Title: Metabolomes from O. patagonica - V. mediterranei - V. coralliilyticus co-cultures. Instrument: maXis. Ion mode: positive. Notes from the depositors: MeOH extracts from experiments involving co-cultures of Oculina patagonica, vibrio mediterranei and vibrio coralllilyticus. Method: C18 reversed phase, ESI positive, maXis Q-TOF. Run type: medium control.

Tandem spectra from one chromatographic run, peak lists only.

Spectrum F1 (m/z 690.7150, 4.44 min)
126.0583 20
229.1641 17
245.1159 100
267.1314 19
342.1773 15
373.1702 20
417.1446 16
455.2737 14
467.2579 15
467.7823 23
486.2753 16
537.3024 15
538.3095 18
583.3322 25
584.3235 23
627.8270 14
638.3417 30
639.3593 14

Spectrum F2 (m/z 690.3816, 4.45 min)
229.1554 64
245.1122 100
245.1385 28
310.6953 19
314.1787 21
342.1837 39
346.1227 19
380.6999 19
456.2245 21
467.2721 28
537.3061 20
549.2016 19
554.3395 21
583.3214 79
584.3296 20
628.3007 19
639.3535 36
647.9366 21

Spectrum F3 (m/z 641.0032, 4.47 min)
125.1041 35
187.1119 32
230.1122 93
244.1229 58
252.1293 34
332.2839 42
464.2293 36
474.2331 39
498.7393 36
542.6362 53
560.2918 32
588.2861 36
602.0178 100
609.7328 38
610.2752 35
628.7037 34
638.3439 34
641.0065 34

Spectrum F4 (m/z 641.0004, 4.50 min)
136.0800 38
169.1696 53
234.1261 39
244.1337 64
263.1273 42
296.1707 37
337.1012 39
376.2229 44
440.2394 38
487.9067 36
515.2720 39
518.0046 38
518.7073 36
542.2003 43
582.0196 38
591.2726 51
602.0173 100
639.0970 55

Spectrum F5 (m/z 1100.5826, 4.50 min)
227.1203 16
314.1931 17
337.2143 30
344.1781 45
365.2192 35
454.2319 16
480.4968 16
634.3229 20
759.4008 16
777.3969 16
867.3950 18
908.4738 16
926.9404 16
935.0781 19
1055.5510 19
1083.5251 100
1084.5300 22
1085.5524 33

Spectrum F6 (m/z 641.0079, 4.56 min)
104.0535 67
110.0757 68
116.0697 61
205.1168 49
211.2040 52
229.1547 78
235.1075 55
255.1145 59
284.1117 57
367.6835 68
381.2384 51
427.2639 51
471.4454 51
498.5798 59
539.9906 68
566.7014 55
598.9239 48
602.0176 100

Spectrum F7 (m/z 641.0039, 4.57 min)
109.0771 64
186.1041 54
196.9495 48
200.1374 45
236.1479 51
263.1077 82
301.6701 49
326.1119 46
421.2062 64
428.6913 45
505.2210 56
518.9249 46
519.9876 48
528.9322 53
602.0033 84
622.8850 52
637.9800 47
641.0013 100

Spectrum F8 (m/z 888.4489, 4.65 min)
186.8704 13
229.1549 50
286.1802 21
331.1648 15
359.1642 32
361.3897 14
383.2278 100
384.2394 34
399.1977 12
426.2220 14
427.2649 18
489.3651 15
490.1765 12
623.0335 17
648.7928 12
684.9666 14
686.0441 13
709.2305 14

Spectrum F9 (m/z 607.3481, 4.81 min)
135.0803 39
143.1194 18
144.0861 13
209.1187 100
210.0995 13
218.1437 15
277.1231 13
308.0099 12
324.1394 12
325.1961 19
327.1725 14
333.1182 18
426.2209 12
430.9861 14
444.9672 12
476.0252 13
561.9074 20
569.3079 14

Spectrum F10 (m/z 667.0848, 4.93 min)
477.9890 4
540.0047 11
541.0075 3
622.0315 100
622.1297 4
623.0331 15

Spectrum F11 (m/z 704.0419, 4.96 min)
229.1543 7
233.1275 14
244.1694 7
261.1199 7
268.1014 10
329.2259 11
354.9052 7
365.2145 8
376.1953 9
381.0458 8
412.1982 10
448.7950 7
614.9942 8
643.8522 8
644.0040 100
645.0265 8
646.0200 7
667.8713 7

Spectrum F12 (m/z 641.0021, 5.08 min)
103.0468 41
147.1233 40
213.1451 54
221.1646 36
342.2054 34
434.9453 35
455.2676 47
459.7808 36
477.0722 50
485.1152 39
506.9789 40
539.9946 60
601.0214 32
602.0298 100
603.0449 60
627.2864 40
631.0111 39
640.9999 44

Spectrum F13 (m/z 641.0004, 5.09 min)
178.9068 40
238.1225 49
247.0051 40
352.9441 38
361.8929 50
366.8841 39
436.9898 36
518.0145 57
520.2712 36
520.6202 38
541.0355 43
557.9763 62
579.0205 47
582.0577 44
584.9945 37
602.0294 100
602.1429 40
603.0692 37

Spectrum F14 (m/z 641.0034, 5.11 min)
201.1248 27
227.1201 27
245.0752 34
250.9991 28
288.9176 40
290.9839 36
382.1318 41
395.3097 39
455.9813 35
515.1164 37
524.2294 33
539.9959 29
546.6407 56
558.0452 37
582.0146 27
582.0531 36
602.0257 100
603.0282 31

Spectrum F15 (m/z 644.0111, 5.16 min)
148.0152 42
212.0295 42
252.9015 34
310.9834 33
340.9251 30
353.2051 29
360.1870 29
384.4692 32
393.9468 33
458.1328 39
494.0050 43
563.0003 45
602.0066 100
603.0366 56
619.9702 31
622.0331 35
639.9743 38
642.2617 37

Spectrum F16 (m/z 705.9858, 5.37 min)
189.0206 19
266.8557 10
282.9250 12
350.9451 16
378.7882 16
387.0068 14
395.0535 11
435.9480 15
437.0193 11
442.9959 13
530.2534 15
547.0240 15
555.7131 20
557.0613 11
564.3281 11
590.9454 11
644.0057 100
645.0203 18

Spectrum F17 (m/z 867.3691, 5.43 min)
136.0123 12
195.8838 11
318.1451 10
331.1504 11
427.0831 10
433.2365 12
453.1722 100
454.1716 49
455.1544 16
497.9871 10
529.1744 10
535.1747 12
578.9866 13
596.1050 10
624.0092 13
686.7604 10
714.7184 12
761.0890 11

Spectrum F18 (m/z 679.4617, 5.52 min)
137.0054 11
220.9434 23
330.0157 14
330.0459 12
332.9427 16
362.0159 8
381.0180 14
403.6881 8
496.0582 9
515.0903 13
527.9517 11
543.0098 10
556.4012 8
558.9709 10
580.9474 16
587.0801 9
622.0627 9
679.4522 100

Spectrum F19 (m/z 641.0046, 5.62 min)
99.9922 31
153.9847 31
185.1666 25
228.0522 41
251.1506 35
331.0189 34
380.2060 44
444.9216 25
467.9729 26
505.0218 33
517.9225 32
540.9796 27
557.1171 30
564.0432 45
601.9411 25
602.0245 100
602.1064 45
641.0056 52

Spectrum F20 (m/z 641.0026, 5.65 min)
333.9628 15
340.1551 19
366.7361 24
381.0212 31
393.9718 22
452.9775 17
458.8446 24
460.0051 36
468.7243 10
472.2037 18
476.9570 25
514.9341 25
516.0908 20
534.9006 23
538.5201 33
571.9062 32
582.0500 23
602.0200 100

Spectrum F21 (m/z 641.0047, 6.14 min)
325.1819 34
326.8197 45
388.8261 45
412.0302 42
413.2871 47
461.0437 75
476.1359 40
478.9987 42
501.7816 50
506.7482 44
521.3618 37
582.0057 59
584.0057 61
593.1165 49
596.0220 68
602.0160 100
602.0461 74
639.1857 41

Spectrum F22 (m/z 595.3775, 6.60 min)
257.9215 65
303.0894 77
364.1740 66
377.2092 94
578.3425 85
591.0900 100

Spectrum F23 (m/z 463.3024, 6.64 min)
140.0853 22
156.0756 18
238.9474 15
274.9933 17
286.1265 13
286.9223 21
299.0681 10
306.1310 13
321.7201 10
328.9579 16
339.1720 10
342.8206 12
345.2269 9
347.1226 10
391.8762 11
394.3969 10
445.3445 13
463.3042 100

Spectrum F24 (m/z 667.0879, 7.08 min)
261.0276 5
290.9217 6
374.9436 6
453.5224 7
456.0555 5
477.9975 7
505.1070 6
505.9365 5
533.1865 5
540.0022 15
541.9820 5
595.3661 6
611.3078 7
622.0263 100
622.0996 7
623.0350 17
625.0233 7
663.4951 6

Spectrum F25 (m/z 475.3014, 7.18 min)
200.9386 7
219.0778 9
251.0459 100
252.0448 8
307.1058 49
308.1124 17
333.0706 9
363.1685 19
383.2404 10
392.9409 10

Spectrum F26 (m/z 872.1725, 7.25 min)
140.0656 15
246.1410 11
250.0772 13
254.8217 6
296.9444 11
299.2514 9
343.0010 10
444.7562 8
446.1931 6
499.0057 6
532.3319 8
555.3060 8
612.6346 5
667.3499 12
718.7070 12
814.5737 10
832.9568 7
872.1718 100

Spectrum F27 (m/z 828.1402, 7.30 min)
111.0435 17
141.0567 15
160.9094 9
170.0869 13
230.1103 12
258.8284 13
321.9065 9
331.1290 15
356.7937 12
357.8126 9
418.9779 12
554.0201 13
556.1568 20
697.4467 12
706.0723 10
771.5034 11
772.9592 10
828.1479 100

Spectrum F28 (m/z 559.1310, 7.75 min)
171.1528 8
208.0342 8
220.0131 6
223.0692 9
225.0414 10
225.0639 10
226.9649 9
228.0458 7
229.1495 7
257.1014 5
268.9967 7
300.0607 6
301.0609 7
355.0724 9
358.0571 6
368.9594 7
393.9623 6
559.1295 100

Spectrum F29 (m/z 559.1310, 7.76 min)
98.0584 11
111.0795 15
129.1046 9
138.9159 10
190.1259 20
209.0414 13
223.0523 15
223.9083 11
224.0677 11
225.0370 19
227.0409 13
263.1326 14
278.9296 9
282.0569 12
287.0068 11
355.0888 11
359.0651 10
559.1279 100

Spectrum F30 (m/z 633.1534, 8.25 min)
150.0462 6
168.0712 5
223.0634 13
225.0362 9
226.0398 5
267.0030 3
268.9993 4
283.0375 4
285.0052 6
298.0760 4
300.0654 7
301.0666 5
321.2806 5
342.7632 4
356.0649 14
357.0627 10
374.1046 5
633.1478 100

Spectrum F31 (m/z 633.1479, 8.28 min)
200.0137 10
224.0606 12
227.0333 13
231.1387 10
268.9790 10
268.9991 13
270.9891 8
281.0516 8
286.0278 10
287.0079 8
300.0603 21
332.9997 8
355.0813 9
356.0724 9
357.0645 22
432.0932 11
631.3828 12
633.1449 100

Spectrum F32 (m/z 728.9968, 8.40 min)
126.9768 14
284.8216 9
319.0335 12
331.2154 12
339.1222 15
450.9922 7
502.6910 12
504.6637 13
517.8641 14
552.8442 8
574.5959 9
604.4126 12
621.8238 10
622.0552 10
653.0400 9
671.3151 10
727.4557 8
728.9958 100

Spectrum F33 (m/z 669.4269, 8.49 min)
107.9660 12
175.9536 16
203.1299 13
229.1647 10
282.2862 12
284.8189 18
333.1616 13
337.1607 14
368.2122 18
440.2543 17
573.4713 17
607.3878 10
622.0389 89
623.0284 10
623.1965 10
624.0568 12
646.4357 13
669.4238 100

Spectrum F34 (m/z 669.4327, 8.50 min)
124.0847 14
190.9039 13
271.1541 9
284.8217 12
285.8241 12
321.1466 11
333.1243 11
344.7801 10
360.0422 12
369.2997 11
371.0458 16
400.7295 10
502.9253 12
536.3884 11
622.0312 68
623.0319 23
667.6351 10
669.4354 100

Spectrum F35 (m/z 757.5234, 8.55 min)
235.1263 19
261.1019 10
284.8065 19
285.8072 9
299.0575 13
312.9391 21
345.1849 12
353.3042 14
384.3743 13
417.0326 8
471.2325 11
510.7250 10
588.2740 11
588.3135 9
697.2527 13
719.0984 12
727.4987 21
757.5179 100

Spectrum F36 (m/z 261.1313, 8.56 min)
129.0715 19
175.0487 10
177.1371 6
184.1002 14
195.8639 9
196.1111 7
217.1238 13
217.8891 20
259.1189 13
261.1281 100

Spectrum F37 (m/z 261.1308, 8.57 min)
136.0689 8
177.1476 13
183.8610 8
187.1205 11
219.0979 13
261.1324 100

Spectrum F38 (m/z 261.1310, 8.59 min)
154.0800 19
184.1127 11
185.1009 9
189.0834 11
191.8644 9
215.0548 14
229.1489 12
261.1329 100

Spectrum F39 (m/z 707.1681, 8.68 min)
140.9648 9
184.8961 12
251.1185 10
268.9987 13
284.8247 14
300.0609 15
357.0628 19
359.0191 10
360.0328 15
372.1091 11
373.0123 9
373.0891 10
375.0922 11
483.1369 17
539.2666 9
550.0002 9
705.2882 10
707.1663 100

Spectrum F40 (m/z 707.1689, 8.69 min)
223.0662 5
224.0616 4
225.0354 4
226.0367 4
268.9850 8
269.9969 3
283.0524 5
287.0052 4
329.8109 4
341.0142 4
344.0120 3
355.0753 5
356.0810 6
357.0710 6
359.2607 3
360.0416 4
432.0856 3
707.1701 100

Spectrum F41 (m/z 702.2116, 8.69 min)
149.0475 27
223.0632 38
225.0512 15
267.0023 29
281.0474 17
285.0061 23
297.0836 8
299.0651 35
300.0637 11
301.0667 9
341.0183 26
342.0197 11
355.0710 100
356.0715 40
357.0614 8
359.0312 22
371.0883 11
429.1289 9

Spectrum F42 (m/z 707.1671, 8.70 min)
107.9679 4
167.9156 5
208.0429 4
223.0683 4
225.0484 4
267.0077 7
286.0046 4
300.0587 4
341.0202 7
342.0131 6
355.0723 10
356.0780 6
357.0695 11
358.0700 8
361.0175 7
446.7099 3
479.0298 4
707.1623 100

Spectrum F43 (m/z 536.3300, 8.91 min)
133.0961 10
168.1292 13
218.8680 11
223.0561 9
224.0680 10
252.9638 10
253.0415 83
282.2734 18
289.9423 8
309.1077 100
327.1104 9
328.1204 10
339.0403 11
365.1678 42
366.1721 16
421.2614 11
499.2674 16
533.4885 10

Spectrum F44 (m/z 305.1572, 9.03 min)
131.0496 67
172.1285 100
193.8859 78
219.0957 93
230.8760 63
243.9625 35
303.1334 93

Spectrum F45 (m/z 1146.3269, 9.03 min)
167.0548 13
181.9512 14
261.9405 14
281.0546 14
301.0535 14
305.1031 12
341.0317 22
355.0692 100
356.0665 28
357.0743 28
371.1046 44
415.0389 12
429.0562 17
429.0847 40
445.1236 14
471.7437 15
631.1189 12
652.9166 12

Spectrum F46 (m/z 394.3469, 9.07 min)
181.0908 11
261.1468 7
282.2248 4
322.2558 32
323.2561 5
359.1548 6
391.9877 7
392.3011 7
394.3426 100

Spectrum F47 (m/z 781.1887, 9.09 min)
223.0627 10
225.0515 11
267.0007 7
268.9806 8
269.8069 6
285.0129 6
299.0694 10
301.0645 14
341.0143 7
355.0722 12
356.0728 17
357.0673 22
358.0657 7
359.0258 7
360.0385 8
361.0264 12
429.1027 6
781.1896 100

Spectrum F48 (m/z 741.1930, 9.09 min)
149.0450 72
167.0582 21
207.0274 19
221.0820 40
222.0815 19
223.0670 21
225.0424 22
239.0942 56
281.0471 67
282.0508 21
299.0627 100
300.0637 25
326.9645 30
341.0186 32
344.9718 40
359.0279 75
415.0406 45
429.0822 24

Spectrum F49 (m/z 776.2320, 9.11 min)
149.0463 9
190.1092 8
223.0622 29
225.0403 7
266.9975 8
281.0530 13
285.0039 13
297.0876 10
299.0634 31
341.0298 17
342.0198 8
355.0695 100
356.0752 40
357.0802 13
359.0333 38
371.1038 33
431.0756 11
445.1193 14

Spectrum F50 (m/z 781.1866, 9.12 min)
173.1331 11
190.9073 7
209.0180 8
217.1090 13
223.0626 11
223.8837 8
224.0687 11
299.0598 27
319.0366 11
355.0666 21
356.0665 20
357.0755 13
359.0253 8
372.1293 8
430.0840 9
545.6958 8
557.3813 8
781.1912 100

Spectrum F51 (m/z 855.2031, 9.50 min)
223.0720 6
281.0493 6
282.0589 7
287.0110 10
299.0574 13
300.0584 6
341.0125 7
355.0702 26
356.0702 28
357.0716 15
358.0699 11
359.0302 9
360.0235 15
361.0257 6
371.1018 9
372.0992 6
374.1021 6
855.1998 100

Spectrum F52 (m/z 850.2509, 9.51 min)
147.0672 11
223.0633 27
225.0445 14
267.0018 10
281.0512 13
282.0479 10
285.0115 10
297.0913 14
299.0612 36
341.0216 20
355.0662 100
356.0721 49
357.0694 25
359.0277 32
371.1005 36
372.1019 20
429.0819 33
430.0885 12

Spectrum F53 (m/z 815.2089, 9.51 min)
207.0303 13
221.0880 73
225.0430 15
239.0948 43
281.0506 32
283.0551 17
285.0128 32
299.0587 24
300.0543 16
341.0174 35
342.0156 14
343.0159 13
355.0714 100
356.0747 32
357.0701 15
359.0287 23
360.0342 14
415.0342 24

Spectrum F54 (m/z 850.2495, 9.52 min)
223.0622 31
266.9930 9
281.0487 11
285.0101 11
299.0600 15
300.0697 12
341.0110 15
342.0214 7
355.0679 100
356.0724 36
357.0707 19
359.0269 26
360.0286 9
361.0235 7
371.1002 26
415.0337 10
429.0916 24
445.1158 13

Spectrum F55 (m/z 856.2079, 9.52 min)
154.0894 9
190.9014 21
241.0932 13
286.0006 10
299.0598 10
301.0669 22
355.0692 38
356.0677 14
357.0710 48
359.0563 9
360.0721 8
361.0237 10
362.0186 14
371.1043 11
372.1103 11
417.0265 11
431.0878 17
856.2133 100

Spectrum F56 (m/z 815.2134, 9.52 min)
149.0453 35
207.0326 32
221.0858 51
225.0454 42
239.0946 28
267.0000 27
281.0538 27
285.0072 46
299.0577 43
326.9645 18
341.0161 18
355.0728 100
355.1082 18
356.0694 33
357.0760 16
359.0292 16
415.0316 13
416.0467 19

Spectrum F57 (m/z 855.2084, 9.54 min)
167.0579 14
191.8994 14
299.0630 30
300.0648 24
301.0669 13
307.1350 14
323.0484 16
341.0225 23
342.0234 18
343.0076 15
355.0598 29
355.0858 18
356.0701 38
357.0630 19
372.1012 23
375.0974 15
853.3385 17
855.2054 100

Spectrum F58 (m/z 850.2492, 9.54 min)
174.0798 22
207.0328 19
223.0614 33
282.0437 18
285.0060 32
299.0618 39
341.0234 28
355.0692 100
356.0695 71
357.0355 25
359.0197 34
361.0244 26
371.0976 34
374.0999 18
429.0840 24
431.0870 31
445.1252 17
446.1154 26

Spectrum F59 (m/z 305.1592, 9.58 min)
101.9616 14
125.1174 16
190.0929 7
201.8873 11
220.8627 11
244.8816 7
305.1572 100

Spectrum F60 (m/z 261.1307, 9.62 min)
107.0862 5
186.0466 10
202.0992 11
215.8844 13
261.1310 100

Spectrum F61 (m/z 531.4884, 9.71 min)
133.9728 42
175.0977 100
230.1682 66
245.0758 68
305.7523 60
316.8094 78
318.8039 64
345.1969 53
362.1246 46
377.8082 34
379.7889 58
411.1975 35
489.9664 40
529.3447 63

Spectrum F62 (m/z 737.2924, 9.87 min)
191.0610 9
207.0321 8
217.1099 12
240.9898 8
319.9724 9
322.7863 9
344.7728 10
457.2647 33
457.4873 10
464.1371 13
477.2079 9
559.7554 8
569.3201 9
569.3807 100
570.3781 22
571.3904 9
734.5510 9
735.4553 10

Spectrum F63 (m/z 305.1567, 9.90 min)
118.9664 12
149.1062 12
169.0846 15
173.0121 17
177.8792 11
189.1084 6
190.8912 12
210.0910 13
217.8848 12
234.8884 5
235.8935 16
243.8907 8
252.9081 17
253.9157 13
254.8703 14
305.1553 100

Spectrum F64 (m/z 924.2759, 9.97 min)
167.0577 14
223.0626 25
239.0956 18
275.0323 12
281.0484 33
285.0135 21
297.0809 35
299.0563 49
300.0590 14
341.0164 32
355.0673 100
356.0724 40
359.0363 26
360.0313 18
371.0994 54
373.0885 13
429.0904 41
430.0933 17

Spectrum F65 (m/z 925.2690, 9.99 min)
223.0615 23
225.0435 12
281.0518 20
285.0117 25
299.0660 34
341.0212 16
355.0677 100
356.0666 21
357.0624 21
359.0281 39
371.1005 37
372.0983 11
373.0900 26
429.0841 45
430.0860 24
431.0897 14
445.1202 21
446.1140 11

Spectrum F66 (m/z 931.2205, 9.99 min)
283.0498 8
287.0118 6
341.0203 8
342.0111 7
355.0805 8
356.0679 10
357.0700 20
363.0247 9
371.1100 10
372.1016 7
414.2427 6
429.0976 10
438.9568 6
445.9913 6
447.1187 8
811.5373 6
929.2257 100
931.2195 76

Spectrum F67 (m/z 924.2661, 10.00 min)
223.0594 14
224.0623 10
281.0536 16
285.0140 8
297.0776 13
299.0615 23
301.0705 8
341.0179 28
355.0720 100
356.0678 22
357.0664 14
359.0284 32
361.0175 13
371.0973 27
372.0967 12
373.1131 10
429.0883 22
430.0893 16

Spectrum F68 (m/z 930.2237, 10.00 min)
115.9640 37
223.0604 26
226.0591 31
299.0612 32
355.0691 100
356.0687 52
357.0662 71
359.0332 33
363.0331 32
371.0996 36
373.0773 30
373.1032 48
374.0996 28
418.9993 25
430.1062 29
432.0999 26
846.5712 29
930.2259 97

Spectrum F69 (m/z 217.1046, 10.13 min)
115.9452 11
133.9270 15
135.9247 25
151.9389 24
158.0975 8
163.0817 7
173.1041 9
193.7687 6
217.1017 100

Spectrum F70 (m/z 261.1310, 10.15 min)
115.9591 53
116.9669 80
117.0612 100
183.0692 93
185.8773 51
192.8665 44
200.1018 33
216.9778 77
229.9033 56

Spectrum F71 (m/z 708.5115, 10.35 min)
162.9030 12
259.0511 13
295.0932 13
321.1346 15
414.9364 12
439.1949 27
439.2250 12
468.2585 11
495.2653 67
496.2717 46
503.3012 12
551.3253 100
552.3535 22
607.3908 59
608.3994 44
609.3926 26
663.4543 91
664.4612 30

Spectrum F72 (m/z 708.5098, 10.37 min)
159.9902 8
286.9919 9
383.1358 7
384.9299 10
411.0078 9
439.1974 29
462.2428 7
495.2680 100
496.2596 19
551.2712 9
551.3258 88
552.3276 24
553.3353 10
607.3443 13
607.3907 49
608.3954 22
663.4526 36
664.4536 26

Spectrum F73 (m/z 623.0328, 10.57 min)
225.9332 9
233.0842 9
269.9466 11
289.9450 14
331.9544 9
375.9742 9
393.9719 15
395.9653 9
413.9736 20
415.9615 17
455.9875 14
475.9981 27
477.9946 41
478.9953 17
540.0046 100
558.0233 41
621.4066 10
623.0306 88

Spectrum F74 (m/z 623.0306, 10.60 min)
132.9895 14
167.0209 14
190.9809 14
248.9764 15
268.9995 15
333.9501 13
349.9613 17
354.9324 19
393.9751 39
415.9780 13
455.9863 18
476.0013 26
477.9957 20
540.0088 100
541.0160 18
558.0091 35
620.3641 26
623.0280 84
